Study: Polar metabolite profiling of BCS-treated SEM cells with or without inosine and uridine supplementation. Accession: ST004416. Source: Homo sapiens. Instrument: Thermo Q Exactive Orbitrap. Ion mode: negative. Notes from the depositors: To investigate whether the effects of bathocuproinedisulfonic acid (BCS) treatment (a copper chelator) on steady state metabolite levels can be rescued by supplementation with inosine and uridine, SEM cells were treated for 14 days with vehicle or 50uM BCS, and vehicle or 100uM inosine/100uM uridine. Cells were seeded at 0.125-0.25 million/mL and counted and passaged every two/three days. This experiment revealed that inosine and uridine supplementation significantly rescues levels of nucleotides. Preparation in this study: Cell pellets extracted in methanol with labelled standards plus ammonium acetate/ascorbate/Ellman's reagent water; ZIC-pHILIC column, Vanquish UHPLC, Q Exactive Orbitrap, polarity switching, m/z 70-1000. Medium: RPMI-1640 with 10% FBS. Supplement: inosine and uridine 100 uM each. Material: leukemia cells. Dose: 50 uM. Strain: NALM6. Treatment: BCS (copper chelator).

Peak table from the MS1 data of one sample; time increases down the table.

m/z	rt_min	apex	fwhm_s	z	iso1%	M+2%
191.109	0.14	3.0e4	33	-	-	-
233.192	0.14	2.7e4	6	-	-	-
219.176	0.16	3.8e5	18	-	-	-
346.872	0.16	3.4e4	15	-	-	-
170.029	0.16	3.2e4	17	-	-	-
149.037	0.16	3.0e4	14	-	-	-
92.026	0.16	2.6e4	11	-	-	-
161.047	0.16	2.5e4	20	-	-	-
249.977	0.18	3.8e4	15	-	-	-
139.010	0.18	3.6e4	6	-	-	-
99.045	0.18	3.0e4	7	-	-	-
119.036	0.18	2.8e4	11	-	-	-
384.960	0.18	2.7e4	7	-	-	-
486.135	0.18	2.5e4	17	-	-	-
190.037	0.18	2.5e4	12	-	-	-
163.114	0.20	4.6e5	15	1	13	-
124.005	0.20	3.8e4	21	-	-	-
196.904	0.20	3.5e4	31	-	-	-
197.980	0.20	2.9e4	37	-	-	-
77.970	0.20	2.8e4	45	-	-	-
227.166	0.20	2.5e4	17	-	-	-
89.024	0.24	5.6e5	18	-	-	-
155.019	0.24	2.7e4	12	-	-	-
348.870	0.24	2.6e4	12	-	-	-
337.906	0.26	2.8e4	7	-	-	-
257.240	0.26	2.8e4	7	-	-	-
125.902	0.30	5.7e4	13	-	-	-
170.999	0.30	3.1e4	18	-	-	-
309.101	0.30	2.8e4	15	-	-	-
139.011	0.32	3.9e4	32	-	-	-
136.053	0.34	4.4e4	51	-	-	-
197.997	0.34	3.9e4	17	-	-	-
132.931	0.34	3.8e4	21	-	-	-
134.037	0.34	3.8e4	37	-	-	-
172.026	0.36	2.6e4	18	-	-	-
138.021	0.40	6.0e5	10	-	-	-
169.015	0.40	3.8e4	95	-	-	-
269.101	0.40	3.1e4	27	-	-	-
117.930	0.42	3.6e4	61	-	-	-
141.022	0.42	3.2e4	6	-	-	-
179.047	0.42	2.7e4	32	-	-	-
138.021	0.44	6.3e5	15	-	-	-
201.114	0.44	2.6e4	27	-	-	-
143.917	0.46	4.9e4	51	-	-	-
200.003	0.46	3.3e4	10	-	-	-
289.029	0.46	3.3e4	57	-	-	-
297.917	0.46	3.0e4	76	-	-	-
128.037	0.48	7.2e5	6	-	-	-
210.973	0.48	3.1e4	73	-	-	-
84.951	0.48	3.0e4	50	-	-	-
106.042	0.50	1.5e5	14	-	-	-
127.053	0.50	3.1e4	31	-	-	-
398.958	0.50	2.7e4	31	-	-	-
111.058	0.50	2.7e4	8	-	-	-
294.982	0.50	2.6e4	18	-	-	-
168.083	0.52	2.6e4	73	-	-	-
529.462	0.54	9.0e4	75	-	-	-
128.037	0.58	7.5e5	6	-	-	-
94.977	0.58	3.1e4	14	-	-	-
170.981	0.60	2.8e4	29	-	-	-
169.088	0.60	2.7e4	19	-	-	-
112.989	0.62	1.6e5	31	-	-	-
394.938	0.62	4.3e4	13	-	-	-
105.990	0.62	3.2e4	13	-	-	-
92.026	0.62	3.1e4	32	-	-	-
73.017	0.62	2.8e4	12	-	-	-
159.104	0.62	2.6e4	29	-	-	-
89.024	0.64	5.2e5	16	-	-	-
148.053	0.64	4.2e4	10	-	-	-
173.083	0.64	2.8e4	74	-	-	-
186.105	0.66	3.0e4	23	-	-	-
360.888	0.68	2.8e4	60	-	-	-
227.166	0.68	2.6e4	11	-	-	-
128.037	0.70	7.8e5	17	-	-	-
139.053	0.70	2.7e4	39	-	-	-
257.240	0.72	3.7e4	78	-	-	-
288.975	0.72	2.7e4	16	-	-	-
239.060	0.72	2.5e4	14	-	-	-
153.008	0.74	3.0e4	42	-	-	-
89.024	0.76	5.3e5	12	1	3	-
365.994	0.76	3.0e4	10	-	-	-
197.997	0.78	3.3e4	17	-	-	-
190.037	0.78	3.2e4	26	-	-	-
208.986	0.78	2.6e4	62	-	-	-
283.192	0.78	2.5e4	7	-	-	-
192.031	0.80	2.7e4	16	-	-	-
149.037	0.80	2.5e4	32	-	-	-
243.160	0.82	2.5e4	13	-	-	-
120.058	0.84	2.9e4	10	-	-	-
177.093	0.86	3.4e4	74	-	-	-
112.989	0.88	1.4e5	5	-	-	-
241.145	0.88	2.8e4	31	-	-	-
337.311	0.88	2.7e4	18	-	-	-
126.987	0.90	3.5e4	30	-	-	-
248.080	0.92	3.3e4	72	-	-	-
398.957	0.94	2.5e4	44	-	-	-
141.022	0.96	5.9e4	43	-	-	-
124.005	0.96	3.6e4	28	-	-	-
124.053	0.96	3.1e4	68	-	-	-
179.011	0.96	3.0e4	12	-	-	-
694.959	0.96	2.8e4	35	-	-	-
151.995	0.96	2.8e4	35	-	-	-
73.017	0.96	2.5e4	11	-	-	-
219.042	0.98	2.7e4	20	-	-	-
128.037	1.02	8.1e5	92	-	-	-
139.011	1.02	3.3e4	25	-	-	-
112.000	1.02	2.8e4	16	-	-	-
309.916	1.02	2.7e4	23	-	-	-
337.184	1.02	2.7e4	10	-	-	-
194.047	1.02	2.6e4	8	-	-	-
179.996	1.06	2.8e4	51	-	-	-
253.145	1.06	2.7e4	62	-	-	-
153.993	1.08	2.5e4	18	-	-	-
106.042	1.10	2.4e5	5	-	-	-
139.053	1.10	2.7e4	22	-	-	-
227.185	1.10	2.6e4	53	-	-	-
227.166	1.12	2.8e4	49	-	-	-
285.271	1.12	2.8e4	13	-	-	-
130.016	1.12	2.5e4	13	-	-	-
694.960	1.12	2.5e4	17	-	-	-
112.989	1.14	1.6e5	17	-	-	-
172.026	1.14	2.5e4	23	-	-	-
92.025	1.16	2.6e4	14	-	-	-
115.008	1.18	2.6e4	23	-	-	-
163.063	1.18	2.5e4	8	-	-	-
249.150	1.20	3.0e4	48	-	-	-
380.906	1.22	3.5e4	91	-	-	-
578.948	1.22	2.9e4	29	-	-	-
224.057	1.22	2.5e4	31	-	-	-
129.021	1.24	6.1e5	10	-	-	-
112.989	1.24	1.5e5	12	-	-	-
438.966	1.24	3.3e4	56	-	-	-
147.021	1.24	2.9e4	60	-	-	-
127.078	1.26	3.0e4	84	-	-	-
199.098	1.28	4.2e4	91	-	-	-
164.985	1.28	3.2e4	42	-	-	-
295.885	1.28	2.8e4	22	-	-	-
108.005	1.28	2.5e4	29	-	-	-
169.989	1.30	3.3e4	75	-	-	-
169.088	1.30	2.9e4	33	-	-	-
211.984	1.30	2.6e4	18	-	-	-
396.970	1.32	9.4e4	18	-	-	-
139.011	1.32	3.2e4	11	-	-	-
294.982	1.32	2.6e4	45	-	-	-
309.101	1.36	3.0e4	12	-	-	-
276.932	1.36	3.0e4	80	-	-	-
155.073	1.36	2.9e4	88	-	-	-
138.021	1.38	6.9e5	5	-	-	-
89.024	1.38	4.6e5	8	-	-	-
394.999	1.38	2.6e4	17	-	-	-
127.041	1.40	2.9e4	61	-	-	-
214.072	1.40	2.8e4	28	-	-	-
257.212	1.40	2.5e4	31	-	-	-
243.160	1.42	2.5e4	16	-	-	-
190.037	1.44	3.0e4	38	-	-	-
138.021	1.46	6.1e5	12	-	-	-
141.022	1.46	4.6e4	17	-	-	-
279.233	1.46	2.8e4	68	-	-	-
128.012	1.46	2.6e4	16	-	-	-
141.093	1.48	2.5e4	14	-	-	-
141.022	1.52	4.3e4	23	-	-	-
157.052	1.52	3.9e4	71	-	-	-
214.146	1.52	3.8e4	27	-	-	-
165.032	1.52	3.3e4	31	-	-	-
139.011	1.52	3.1e4	8	-	-	-
394.944	1.52	3.0e4	19	-	-	-
207.140	1.52	2.7e4	16	-	-	-
184.962	1.54	3.2e4	30	-	-	-
192.024	1.54	2.6e4	11	-	-	-
260.918	1.54	2.5e4	19	-	-	-
295.137	1.56	3.4e4	47	-	-	-
145.088	1.56	2.9e4	24	-	-	-
197.997	1.56	2.8e4	11	-	-	-
79.957	1.56	2.7e4	18	-	-	-
273.976	1.56	2.6e4	18	-	-	-
168.083	1.56	2.6e4	11	-	-	-
124.005	1.58	4.6e4	19	-	-	-
380.977	1.58	3.4e4	90	-	-	-
139.977	1.58	3.1e4	66	-	-	-
167.059	1.58	2.9e4	8	-	-	-
227.129	1.58	2.6e4	24	-	-	-
791.944	1.60	2.9e4	23	-	-	-
694.959	1.60	2.7e4	11	-	-	-
288.975	1.62	3.4e4	29	-	-	-
159.104	1.62	3.1e4	51	-	-	-
170.981	1.64	2.8e4	12	-	-	-
143.036	1.64	2.7e4	68	-	-	-
179.996	1.64	2.6e4	13	-	-	-
106.042	1.68	1.2e5	7	-	-	-
790.941	1.68	8.0e4	31	-	-	-
624.943	1.69	6.7e4	5	-	-	-
190.017	1.69	3.5e4	48	-	-	-
151.995	1.69	3.1e4	10	-	-	-
707.144	1.71	1.2e5	8	-	-	-
722.163	1.71	6.3e4	6	-	-	-
638.959	1.71	5.6e4	8	-	-	-
186.114	1.71	5.0e4	85	-	-	-
173.047	1.71	4.3e4	30	-	-	-
843.523	1.73	1.9e5	9	-	-	-
819.522	1.75	1.2e6	13	1	50	-
865.508	1.75	8.5e5	16	1	66	-
841.509	1.75	2.4e5	9	-	-	-
817.506	1.75	2.0e5	9	-	-	-
771.522	1.75	1.6e5	6	1	73	-
889.575	1.75	1.1e5	6	-	-	-
845.537	1.75	1.0e5	7	-	-	-
823.548	1.75	9.2e4	5	-	-	-
134.896	1.75	8.1e4	7	-	-	-
299.259	1.75	5.2e4	7	-	-	-
534.302	1.77	2.9e5	12	-	-	-
793.506	1.77	2.1e5	7	-	-	-
221.082	1.77	1.2e5	74	-	-	-
909.553	1.77	1.2e5	7	-	-	-
808.517	1.77	9.1e4	5	-	-	-
883.539	1.79	1.8e6	26	1	51	-
654.304	1.79	1.7e6	12	1	30	-
484.305	1.79	1.1e6	13	1	24	-
473.282	1.79	4.7e5	12	-	-	-
626.273	1.79	3.4e5	8	-	-	-
434.309	1.79	2.5e5	7	-	-	-
858.527	1.79	2.4e5	8	-	-	-
776.557	1.79	1.6e5	7	-	-	-
393.769	1.79	1.6e5	6	-	-	-
864.574	1.79	1.4e5	6	-	-	-
791.549	1.79	1.4e5	6	-	-	-
881.523	1.79	1.4e5	6	-	-	-
834.532	1.81	1.2e6	25	-	-	-
749.534	1.81	3.3e5	6	-	-	-
328.286	1.81	2.6e5	8	-	-	-
456.274	1.81	2.2e5	6	-	-	-
773.538	1.83	5.3e5	18	-	-	-
108.004	1.83	3.1e5	6	-	-	-
764.528	1.85	1.0e6	28	-	-	-
792.543	1.87	1.9e6	30	-	-	-
530.035	1.87	1.5e6	25	-	-	-
842.560	1.87	1.2e6	25	-	-	-
94.225	1.87	7.5e5	21	-	-	-
379.209	1.87	6.3e5	7	-	-	-
871.594	1.87	4.8e5	7	-	-	-
721.159	1.87	3.3e5	6	-	-	-
821.578	1.89	1.6e6	72	-	-	-
98.398	1.89	3.9e5	16	-	-	-
312.973	1.89	3.3e5	6	-	-	-
747.520	1.91	1.4e6	25	1	74	-
281.248	1.91	1.1e6	21	-	-	-
241.218	1.91	9.4e5	19	-	-	-
763.208	1.91	5.0e5	17	-	-	-
268.983	1.91	4.1e5	17	-	-	-
836.549	1.93	1.1e6	25	1	52	-
722.516	1.93	1.1e6	49	-	-	-
786.533	1.93	7.7e5	25	-	-	-
485.992	1.93	4.8e5	15	-	-	-
154.985	1.93	4.0e5	8	-	-	-
98.509	1.93	2.3e5	9	-	-	-
846.592	1.95	1.8e6	57	-	-	-
742.541	1.95	9.4e5	29	-	-	-
760.518	1.95	9.2e5	25	-	-	-
835.536	1.95	8.1e5	26	-	-	-
810.532	1.95	7.6e5	25	1	60	-
844.574	1.95	6.5e5	22	-	-	-
843.564	1.95	5.5e5	11	-	-	-
485.050	1.95	5.4e5	6	-	-	-
154.963	1.95	2.4e5	9	-	-	-
152.986	1.96	1.4e6	9	-	-	-
838.565	1.96	6.0e5	16	-	-	-
675.103	1.96	5.4e5	18	-	-	-
151.982	1.98	1.6e6	10	-	-	-
179.018	1.98	1.2e6	15	-	-	-
870.591	1.98	1.0e6	31	-	-	-
868.576	1.98	9.1e5	40	-	-	-
819.561	1.98	7.8e5	30	-	-	-
289.024	1.98	7.7e5	15	-	-	-
861.555	1.98	7.1e5	17	1	69	-
438.991	1.98	5.5e5	40	-	-	-
106.995	1.98	2.7e5	16	-	-	-
482.254	2.00	1.2e6	17	2	86	-
265.148	2.00	1.0e6	22	-	-	-
735.174	2.00	7.9e5	26	-	-	-
379.046	2.00	7.9e5	18	-	-	-
857.523	2.00	7.4e5	18	-	-	-
375.249	2.00	6.3e5	25	-	-	-
749.536	2.00	4.8e5	11	-	-	-
98.398	2.00	4.3e5	11	-	-	-
94.995	2.00	3.5e5	13	-	-	-
94.113	2.02	1.7e6	17	-	-	-
135.031	2.02	1.5e6	8	-	-	-
248.080	2.02	1.3e6	21	-	-	-
168.967	2.02	1.3e6	23	-	-	-
154.998	2.02	1.2e6	16	-	-	-
422.761	2.02	1.2e6	13	-	-	-
337.012	2.02	9.6e5	18	-	-	-
812.548	2.02	9.4e5	26	-	-	-
122.992	2.02	8.8e5	13	-	-	-
334.001	2.02	8.7e5	21	-	-	-
815.031	2.02	7.4e5	11	-	-	-
423.236	2.02	7.3e5	16	-	-	-
321.002	2.02	5.5e5	24	-	-	-
787.537	2.02	4.8e5	21	-	-	-
152.986	2.04	1.8e6	13	-	-	-
382.998	2.04	1.5e6	19	-	-	-
105.752	2.04	1.5e6	21	-	-	-
305.019	2.04	1.4e6	22	-	-	-
318.998	2.04	1.4e6	16	-	-	-
124.000	2.04	1.4e6	17	-	-	-
878.976	2.04	1.3e6	19	1	47	43
94.753	2.04	1.3e6	19	-	-	-
290.990	2.04	1.3e6	17	-	-	-
185.970	2.04	1.3e6	16	-	-	-
794.557	2.04	9.1e5	38	-	-	-
532.033	2.04	8.2e5	16	-	-	-
793.547	2.04	7.6e5	49	-	-	-
150.016	2.04	7.4e5	17	-	-	-
110.992	2.04	7.3e5	22	-	-	-
135.987	2.04	7.0e5	21	-	-	-
506.978	2.04	6.8e5	19	-	-	-
863.569	2.04	6.5e5	24	-	-	-
765.531	2.04	5.9e5	44	-	-	-
744.556	2.04	5.9e5	57	-	-	-
447.135	2.04	5.4e5	19	-	-	-
94.995	2.04	5.4e5	7	-	-	-
746.513	2.04	4.5e5	23	-	-	-
154.996	2.04	4.5e5	23	-	-	-
182.029	2.04	4.4e5	19	-	-	-
818.558	2.06	1.7e6	31	-	-	-
763.565	2.06	1.5e6	26	-	-	-
423.225	2.06	1.3e6	15	-	-	-
847.595	2.06	1.0e6	29	1	71	-
108.004	2.06	9.4e5	14	-	-	-
154.986	2.06	8.2e5	15	-	-	-
363.978	2.06	7.8e5	13	-	-	-
225.011	2.06	6.5e5	19	-	-	-
230.995	2.06	6.2e5	21	-	-	-
723.519	2.06	5.6e5	32	-	-	-
106.996	2.06	5.6e5	24	-	-	-
269.249	2.06	5.5e5	17	-	-	-
262.988	2.06	4.2e5	18	-	-	-
94.226	2.08	1.8e6	17	-	-	-
426.987	2.08	1.0e6	15	-	-	-
852.003	2.08	9.4e5	16	-	-	-
822.582	2.08	6.6e5	14	-	-	-
229.986	2.08	6.3e5	16	-	-	-
269.131	2.08	5.5e5	31	-	-	-
213.187	2.08	5.5e5	10	-	-	-
284.260	2.08	4.3e5	33	-	-	-
394.006	2.08	4.1e5	24	-	-	-
257.990	2.10	1.6e6	18	-	-	-
228.023	2.10	1.6e6	17	-	-	-
199.171	2.10	1.6e6	17	-	-	-
251.096	2.10	1.4e6	22	-	-	-
798.253	2.10	1.4e6	16	-	-	-
383.008	2.10	1.3e6	21	-	-	-
749.193	2.10	1.2e6	19	-	-	-
456.964	2.10	1.1e6	17	-	-	-
153.993	2.10	1.0e6	21	-	-	-
547.963	2.10	1.0e6	16	-	-	-
421.037	2.10	7.2e5	11	-	-	-
498.289	2.10	6.8e5	9	-	-	-
316.011	2.10	5.7e5	8	-	-	-
156.002	2.10	4.7e5	16	-	-	-
549.959	2.10	4.7e5	16	-	-	-
261.996	2.10	4.5e5	14	-	-	-
226.108	2.10	4.5e5	18	-	-	-
866.560	2.10	4.0e5	26	-	-	-
210.041	2.12	1.3e6	24	-	-	-
391.024	2.12	8.2e5	9	-	-	-
279.160	2.12	8.1e5	22	-	-	-
289.980	2.12	6.8e5	10	-	-	-
869.579	2.12	5.1e5	26	-	-	-
743.544	2.12	4.0e5	15	-	-	-
171.140	2.14	1.9e6	14	-	-	-
274.003	2.14	1.3e6	19	-	-	-
750.548	2.14	6.6e5	28	-	-	-
528.272	2.14	6.5e5	18	-	-	-
348.037	2.14	6.2e5	11	-	-	-
764.568	2.14	5.7e5	26	-	-	-
673.369	2.14	4.6e5	15	-	-	-
177.093	2.14	3.5e5	10	-	-	-
289.102	2.16	1.3e6	15	-	-	-
254.698	2.16	7.8e5	9	-	-	-
269.139	2.16	4.2e5	17	-	-	-
225.150	2.16	2.7e5	10	-	-	-
135.031	2.17	1.4e6	8	-	-	-
108.004	2.17	6.5e5	9	-	-	-
269.248	2.17	3.5e5	6	-	-	-
294.179	2.17	3.5e5	8	-	-	-
845.579	2.17	3.5e5	13	-	-	-
213.150	2.17	2.9e5	11	-	-	-
96.970	2.17	2.7e5	52	-	-	-
682.014	2.19	1.2e6	14	1	50	-
221.082	2.19	6.3e5	18	-	-	-
346.050	2.19	5.6e5	13	-	-	-
757.099	2.19	5.2e5	8	-	-	-
227.017	2.19	4.7e5	8	-	-	-
211.098	2.19	3.9e5	13	-	-	-
379.060	2.19	2.7e5	7	-	-	-
212.076	2.21	1.7e6	16	1	18	-
151.982	2.21	1.1e6	13	-	-	-
485.050	2.21	5.1e5	10	-	-	-
154.016	2.21	4.8e5	7	-	-	-
378.815	2.21	4.3e5	7	-	-	-
